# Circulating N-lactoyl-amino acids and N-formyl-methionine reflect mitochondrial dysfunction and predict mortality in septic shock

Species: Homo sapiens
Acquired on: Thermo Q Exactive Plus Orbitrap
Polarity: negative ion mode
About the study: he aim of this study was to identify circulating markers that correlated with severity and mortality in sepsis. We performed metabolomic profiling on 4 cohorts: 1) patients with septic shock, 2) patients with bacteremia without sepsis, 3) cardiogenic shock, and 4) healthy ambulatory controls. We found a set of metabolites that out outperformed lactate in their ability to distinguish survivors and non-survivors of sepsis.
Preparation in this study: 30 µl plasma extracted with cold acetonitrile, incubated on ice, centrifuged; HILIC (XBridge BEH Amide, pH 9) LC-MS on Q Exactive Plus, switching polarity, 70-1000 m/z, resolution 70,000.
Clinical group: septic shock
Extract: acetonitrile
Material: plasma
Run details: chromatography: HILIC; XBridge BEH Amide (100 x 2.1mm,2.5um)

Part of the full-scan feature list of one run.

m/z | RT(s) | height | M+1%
507.223 | 192 | 7.4e4 | -
281.106 | 192 | 6.6e4 | -
112.896 | 192 | 6.4e4 | -
158.871 | 192 | 5.9e4 | -
189.004 | 192 | 5.0e4 | -
199.007 | 192 | 4.4e4 | -
254.943 | 192 | 4.0e4 | -
140.986 | 192 | 4.0e4 | -
144.045 | 193 | 9.0e5 | -
111.020 | 193 | 8.3e5 | -
136.892 | 193 | 8.1e5 | -
484.283 | 193 | 5.5e5 | 32
210.842 | 193 | 4.5e5 | -
154.881 | 193 | 4.4e5 | -
617.217 | 193 | 4.4e5 | 40
476.183 | 193 | 3.6e5 | 25
147.030 | 193 | 2.2e5 | -
371.105 | 193 | 2.2e5 | -
245.139 | 193 | 1.7e5 | -
311.070 | 193 | 1.4e5 | -
123.902 | 193 | 1.2e5 | -
264.018 | 193 | 1.1e5 | -
342.734 | 193 | 1.1e5 | -
464.302 | 193 | 1.0e5 | -
281.020 | 193 | 1.0e5 | -
275.072 | 193 | 9.9e4 | -
137.892 | 193 | 9.4e4 | -
246.044 | 193 | 9.4e4 | -
361.151 | 193 | 8.1e4 | -
200.056 | 193 | 8.0e4 | -
187.134 | 193 | 7.9e4 | -
281.114 | 193 | 7.8e4 | -
336.160 | 193 | 7.4e4 | -
159.030 | 193 | 7.4e4 | -
171.831 | 193 | 7.1e4 | -
152.035 | 193 | 6.5e4 | -
186.077 | 193 | 6.4e4 | -
266.923 | 193 | 6.1e4 | -
122.036 | 193 | 5.6e4 | -
214.836 | 193 | 5.6e4 | -
375.166 | 193 | 4.7e4 | -
94.922 | 193 | 3.9e4 | -
214.028 | 194 | 7.2e5 | 16
268.801 | 194 | 7.1e5 | -
108.902 | 194 | 5.6e5 | -
98.967 | 194 | 5.2e5 | -
99.009 | 194 | 4.1e5 | -
208.845 | 194 | 3.7e5 | -
149.045 | 194 | 3.5e5 | -
170.997 | 194 | 3.5e5 | -
280.037 | 194 | 3.4e5 | -
212.839 | 194 | 3.1e5 | -
211.061 | 194 | 3.0e5 | -
293.997 | 194 | 2.8e5 | -
145.014 | 194 | 2.7e5 | -
328.757 | 194 | 2.1e5 | -
326.759 | 194 | 2.0e5 | -
286.772 | 194 | 1.9e5 | -
272.795 | 194 | 1.6e5 | -
226.816 | 194 | 1.3e5 | -
166.860 | 194 | 1.2e5 | -
315.164 | 194 | 1.2e5 | -
398.104 | 194 | 1.2e5 | -
291.112 | 194 | 1.2e5 | -
473.156 | 194 | 1.1e5 | -
291.075 | 194 | 1.1e5 | -
181.131 | 194 | 1.1e5 | -
300.068 | 194 | 1.1e5 | -
329.152 | 194 | 1.0e5 | -
167.837 | 194 | 1.0e5 | -
349.033 | 194 | 1.0e5 | -
197.032 | 194 | 9.9e4 | -
344.730 | 194 | 9.7e4 | -
386.716 | 194 | 9.4e4 | -
271.192 | 194 | 9.0e4 | -
228.813 | 194 | 8.9e4 | -
433.236 | 194 | 7.8e4 | -
179.048 | 194 | 7.8e4 | -
330.754 | 194 | 7.8e4 | -
291.084 | 194 | 7.6e4 | -
248.096 | 194 | 7.5e4 | -
270.044 | 194 | 7.2e4 | -
444.674 | 194 | 6.9e4 | -
156.878 | 194 | 6.8e4 | -
245.025 | 194 | 6.8e4 | -
400.692 | 194 | 6.6e4 | -
262.060 | 194 | 6.5e4 | -
134.047 | 194 | 6.5e4 | -
199.001 | 194 | 6.3e4 | -
228.993 | 194 | 6.2e4 | -
462.286 | 194 | 5.6e4 | -
271.155 | 194 | 5.5e4 | -
300.749 | 194 | 5.4e4 | -
495.297 | 194 | 5.4e4 | -
460.648 | 194 | 5.0e4 | -
340.737 | 194 | 4.3e4 | -
257.151 | 195 | 5.4e5 | 15
186.041 | 195 | 4.7e5 | -
134.061 | 195 | 4.7e5 | -
188.093 | 195 | 4.5e5 | -
270.798 | 195 | 4.5e5 | -
266.804 | 195 | 4.3e5 | -
71.014 | 195 | 3.9e5 | -
110.899 | 195 | 3.6e5 | -
175.025 | 195 | 3.1e5 | -
313.057 | 195 | 2.9e5 | -
161.009 | 195 | 2.9e5 | -
257.078 | 195 | 2.8e5 | -
313.120 | 195 | 2.6e5 | 22
284.775 | 195 | 2.6e5 | -
213.017 | 195 | 2.6e5 | -
137.036 | 195 | 2.4e5 | -
181.061 | 195 | 2.0e5 | -
222.968 | 195 | 1.9e5 | -
282.778 | 195 | 1.7e5 | -
149.025 | 195 | 1.7e5 | -
164.836 | 195 | 1.5e5 | -
271.041 | 195 | 1.3e5 | -
169.834 | 195 | 1.2e5 | -
488.193 | 195 | 1.2e5 | -
292.071 | 195 | 1.2e5 | -
110.036 | 195 | 1.1e5 | -
180.968 | 195 | 1.0e5 | -
208.062 | 195 | 1.0e5 | -
324.762 | 195 | 9.9e4 | -
301.052 | 195 | 9.9e4 | -
194.046 | 195 | 9.7e4 | -
267.109 | 195 | 9.6e4 | -
224.819 | 195 | 9.5e4 | -
182.028 | 195 | 9.5e4 | -
384.718 | 195 | 8.9e4 | -
342.078 | 195 | 8.3e4 | -
195.030 | 195 | 7.5e4 | -
288.769 | 195 | 7.4e4 | -
263.084 | 195 | 7.4e4 | -
90.010 | 195 | 7.2e4 | -
158.847 | 195 | 7.1e4 | -
285.124 | 195 | 6.4e4 | -
269.176 | 195 | 6.0e4 | -
385.150 | 195 | 6.0e4 | -
373.102 | 195 | 6.0e4 | -
402.689 | 195 | 5.9e4 | -
173.057 | 195 | 5.8e4 | -
302.065 | 195 | 5.8e4 | -
366.205 | 195 | 5.7e4 | -
351.112 | 195 | 4.8e4 | -
442.142 | 195 | 4.7e4 | -
136.863 | 195 | 4.5e4 | -
173.039 | 195 | 4.5e4 | -
202.960 | 195 | 4.3e4 | -
371.094 | 195 | 3.9e4 | -
329.161 | 195 | 3.8e4 | -
239.093 | 196 | 9.3e5 | 15
160.842 | 196 | 6.1e5 | 13
113.049 | 196 | 3.6e5 | -
245.061 | 196 | 3.5e5 | -
135.895 | 196 | 3.1e5 | -
265.061 | 196 | 2.9e5 | -
261.087 | 196 | 2.8e5 | -
72.993 | 196 | 2.1e5 | -
172.062 | 196 | 1.7e5 | -
132.868 | 196 | 1.5e5 | -
132.900 | 196 | 1.4e5 | -
275.036 | 196 | 1.4e5 | -
115.004 | 196 | 1.4e5 | -
182.032 | 196 | 1.1e5 | -
168.832 | 196 | 1.1e5 | -
111.009 | 196 | 9.5e4 | -
260.044 | 196 | 8.6e4 | -
176.961 | 196 | 8.4e4 | -
133.014 | 196 | 8.3e4 | -
151.022 | 196 | 8.0e4 | -
273.057 | 196 | 7.7e4 | -
203.129 | 196 | 7.7e4 | -
243.028 | 196 | 7.6e4 | -
277.096 | 196 | 6.9e4 | -
267.135 | 196 | 6.9e4 | -
140.047 | 196 | 6.5e4 | -
83.014 | 196 | 6.2e4 | -
316.130 | 196 | 5.9e4 | -
135.971 | 196 | 5.9e4 | -
241.031 | 196 | 5.9e4 | -
173.968 | 196 | 5.8e4 | -
281.176 | 196 | 5.5e4 | -
132.954 | 196 | 5.3e4 | -
346.117 | 196 | 4.1e4 | -
294.179 | 196 | 4.0e4 | -
263.064 | 197 | 8.9e5 | -
190.054 | 197 | 8.5e5 | 10
158.003 | 197 | 1.9e5 | -
174.964 | 197 | 1.8e5 | -
158.939 | 197 | 1.7e5 | -
166.984 | 197 | 1.4e5 | -
184.005 | 197 | 9.4e4 | -
172.098 | 197 | 8.9e4 | -
107.050 | 197 | 7.2e4 | -
221.053 | 197 | 5.9e4 | -
142.999 | 197 | 5.6e4 | -
465.249 | 197 | 5.3e4 | -
383.135 | 197 | 5.3e4 | -
162.023 | 197 | 5.1e4 | -
186.002 | 197 | 5.0e4 | -
273.038 | 197 | 4.9e4 | -
164.839 | 199 | 4.2e5 | -
220.971 | 199 | 4.0e5 | -
197.046 | 199 | 3.8e5 | -
315.042 | 199 | 3.3e5 | -
134.037 | 199 | 2.8e5 | -
276.978 | 199 | 2.1e5 | -
119.050 | 199 | 1.7e5 | -
343.995 | 199 | 1.7e5 | -
175.001 | 199 | 1.2e5 | -
321.001 | 199 | 1.1e5 | -
200.986 | 199 | 9.2e4 | -
225.065 | 199 | 8.7e4 | -
149.072 | 199 | 7.5e4 | -
258.992 | 199 | 7.1e4 | -
277.033 | 199 | 5.8e4 | -
317.160 | 199 | 5.5e4 | -
327.070 | 199 | 5.3e4 | -
220.061 | 199 | 5.2e4 | -
280.938 | 199 | 4.9e4 | -
515.286 | 199 | 4.8e4 | -
87.020 | 199 | 4.4e4 | -
194.906 | 199 | 4.2e4 | -
231.028 | 199 | 3.6e4 | -
353.091 | 199 | 3.4e4 | -
208.935 | 200 | 7.0e5 | -
200.034 | 200 | 6.5e5 | -
330.919 | 200 | 4.9e5 | 23
252.942 | 200 | 4.1e5 | -
312.909 | 200 | 2.0e5 | -
202.032 | 200 | 1.8e5 | -
166.835 | 200 | 1.8e5 | -
277.089 | 200 | 1.4e5 | -
214.997 | 200 | 1.4e5 | -
250.982 | 200 | 8.8e4 | -
253.942 | 200 | 7.5e4 | -
278.975 | 200 | 7.3e4 | -
236.928 | 200 | 4.0e4 | -
509.275 | 200 | 3.8e4 | -
210.932 | 201 | 2.7e5 | -
258.921 | 201 | 2.2e5 | -
254.939 | 201 | 1.5e5 | -
329.923 | 201 | 1.0e5 | -
251.945 | 201 | 9.8e4 | -
209.934 | 201 | 7.6e4 | -
346.092 | 202 | 2.3e5 | 10
367.055 | 202 | 7.0e4 | -
737.787 | 202 | 6.5e4 | -
257.925 | 202 | 6.1e4 | -
310.116 | 203 | 1.6e5 | -
286.912 | 203 | 4.6e4 | -
245.078 | 205 | 4.4e5 | 12
276.055 | 205 | 1.1e5 | -
172.958 | 205 | 7.0e4 | -
246.113 | 205 | 6.7e4 | -
385.028 | 205 | 5.0e4 | -
282.052 | 205 | 4.4e4 | -
259.921 | 205 | 4.1e4 | -
344.190 | 205 | 3.6e4 | -
185.022 | 206 | 6.3e5 | 6
583.257 | 206 | 1.6e5 | 46
97.005 | 206 | 9.9e4 | -
305.099 | 206 | 5.5e4 | -
288.996 | 206 | 3.1e4 | -
252.023 | 206 | 3.1e4 | -
158.119 | 207 | 1.9e5 | -
114.031 | 207 | 1.6e5 | -
193.013 | 207 | 1.5e5 | -
253.019 | 207 | 1.3e5 | -
276.932 | 207 | 9.0e4 | -
155.046 | 207 | 6.3e4 | -
337.168 | 207 | 3.9e4 | -
162.042 | 207 | 3.7e4 | -
330.124 | 207 | 3.1e4 | -
305.055 | 208 | 4.5e5 | 12
248.023 | 208 | 1.3e5 | -
293.055 | 208 | 1.2e5 | -
195.010 | 208 | 4.7e4 | -
663.231 | 210 | 8.6e4 | 40
232.925 | 210 | 5.2e4 | -
295.052 | 210 | 3.5e4 | -
836.674 | 210 | 3.5e4 | -
619.289 | 212 | 2.4e5 | 31
197.958 | 212 | 1.7e5 | -
92.930 | 212 | 1.1e5 | -
151.040 | 212 | 8.6e4 | -
599.321 | 212 | 8.3e4 | -
411.108 | 212 | 4.9e4 | -
296.100 | 212 | 4.1e4 | -
215.015 | 213 | 5.0e5 | 7
597.305 | 213 | 1.0e5 | -
332.077 | 213 | 1.0e5 | -
595.289 | 215 | 9.7e4 | -
156.103 | 215 | 6.4e4 | -
200.951 | 215 | 5.6e4 | -
344.659 | 215 | 4.9e4 | -
334.074 | 215 | 3.6e4 | -
180.053 | 216 | 3.7e5 | -
336.160 | 216 | 1.3e5 | 31
183.052 | 216 | 1.0e5 | -
204.030 | 216 | 6.7e4 | -
498.325 | 216 | 3.5e4 | -
739.803 | 217 | 3.8e5 | 17
262.620 | 217 | 2.4e5 | 31
526.248 | 217 | 5.9e4 | -
498.990 | 217 | 3.5e4 | -
252.088 | 218 | 6.6e5 | 13
350.088 | 218 | 1.2e5 | -
462.177 | 218 | 1.0e5 | -
108.920 | 218 | 8.2e4 | -
293.066 | 218 | 7.9e4 | -
156.067 | 218 | 7.4e4 | -
217.062 | 218 | 5.8e4 | -
91.967 | 218 | 4.1e4 | -
280.993 | 218 | 3.9e4 | -
139.985 | 220 | 8.7e5 | -
106.059 | 220 | 7.6e5 | -
198.954 | 220 | 7.5e5 | -
611.380 | 220 | 1.7e5 | 33
167.035 | 220 | 1.6e5 | -
335.102 | 220 | 1.2e5 | -
199.954 | 220 | 8.6e4 | -
838.005 | 220 | 7.8e4 | 41
335.135 | 220 | 5.6e4 | -
836.009 | 220 | 4.5e4 | -
282.991 | 220 | 3.4e4 | -
301.982 | 220 | 3.4e4 | -
337.099 | 220 | 3.3e4 | -
70.946 | 221 | 8.5e5 | -
72.943 | 221 | 8.5e5 | -
145.062 | 221 | 8.3e5 | -
140.976 | 221 | 5.1e5 | 16
299.080 | 221 | 4.2e5 | -
87.973 | 221 | 3.8e5 | -
74.025 | 221 | 3.5e5 | -
89.970 | 221 | 2.8e5 | -
195.976 | 221 | 2.7e5 | -
74.940 | 221 | 2.4e5 | -
193.979 | 221 | 2.0e5 | -
144.970 | 221 | 1.6e5 | -
175.097 | 221 | 1.4e5 | -
197.973 | 221 | 1.2e5 | -
127.051 | 221 | 1.2e5 | -
301.077 | 221 | 1.1e5 | -
125.946 | 221 | 1.1e5 | -
138.056 | 221 | 1.1e5 | -
106.923 | 221 | 8.3e4 | -
353.091 | 221 | 8.0e4 | -
288.778 | 221 | 7.3e4 | -
126.056 | 221 | 5.4e4 | -
125.001 | 221 | 5.3e4 | -
837.340 | 221 | 5.0e4 | -
694.001 | 221 | 3.8e4 | -
248.979 | 221 | 3.2e4 | -
138.031 | 221 | 3.1e4 | -
116.035 | 222 | 9.1e5 | 8
196.028 | 222 | 8.7e5 | -
128.035 | 222 | 6.9e5 | -
166.018 | 222 | 6.8e5 | -
112.986 | 222 | 6.0e5 | -
112.999 | 222 | 5.2e5 | 8
283.082 | 222 | 3.8e5 | -
257.176 | 222 | 3.6e5 | -
137.024 | 222 | 3.1e5 | -
119.045 | 222 | 3.1e5 | -
105.019 | 222 | 3.0e5 | -
159.066 | 222 | 2.8e5 | -
173.082 | 222 | 2.7e5 | -
126.031 | 222 | 2.6e5 | -
178.051 | 222 | 1.9e5 | -
108.029 | 222 | 1.7e5 | -
201.113 | 222 | 1.5e5 | -
337.167 | 222 | 1.4e5 | -
317.114 | 222 | 1.4e5 | -
99.045 | 222 | 1.2e5 | -
123.949 | 222 | 1.1e5 | -
123.048 | 222 | 8.5e4 | -
157.062 | 222 | 8.2e4 | -
114.056 | 222 | 8.0e4 | -
121.033 | 222 | 7.9e4 | -
157.050 | 222 | 7.8e4 | -
120.049 | 222 | 7.3e4 | -
171.066 | 222 | 6.2e4 | -
121.044 | 222 | 6.0e4 | -
156.030 | 222 | 5.4e4 | -
168.030 | 222 | 4.6e4 | -
170.046 | 222 | 4.2e4 | -
838.670 | 222 | 4.2e4 | 76
255.160 | 223 | 8.1e5 | 14
105.053 | 223 | 7.4e5 | -
158.082 | 223 | 6.8e5 | 8
88.004 | 223 | 6.7e5 | -
142.051 | 223 | 6.6e5 | 15
129.036 | 223 | 6.5e5 | -
131.035 | 223 | 6.3e5 | 6
129.056 | 223 | 5.8e5 | -
221.111 | 223 | 5.7e5 | -
252.062 | 223 | 5.4e5 | -
